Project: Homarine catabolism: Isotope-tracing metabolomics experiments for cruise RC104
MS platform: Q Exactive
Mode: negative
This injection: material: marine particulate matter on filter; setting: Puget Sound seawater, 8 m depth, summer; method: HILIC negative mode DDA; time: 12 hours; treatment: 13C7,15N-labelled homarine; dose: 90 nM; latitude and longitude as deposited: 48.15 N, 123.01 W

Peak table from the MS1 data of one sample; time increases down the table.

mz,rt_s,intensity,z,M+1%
73.0156,1483,2.3e6,-,-
100.9979,1483,5.6e5,-,-
61.0008,1483,4.3e5,-,-
99.0267,1483,1.3e5,-,-
103.0023,1483,9.9e4,-,-
171.0401,1483,9.7e4,-,-
220.0833,1483,9.5e4,-,-
91.0207,1484,9.9e4,-,-
357.3854,1485,1.6e5,-,-
410.8657,1485,1.0e5,-,-
61.1153,1485,9.9e4,-,-
84.0208,1485,9.7e4,-,-
75.0074,1487,1.5e6,-,-
107.0367,1487,1.0e5,-,-
61.0362,1488,1.2e5,-,-
96.0271,1490,1.0e5,-,-
216.0884,1490,9.8e4,-,-
61.0165,1491,3.8e5,-,-
138.0378,1491,9.7e4,-,-
65.9972,1492,1.2e6,-,-
449.8605,1493,1.1e5,-,-
686.7768,1495,1.2e5,-,-
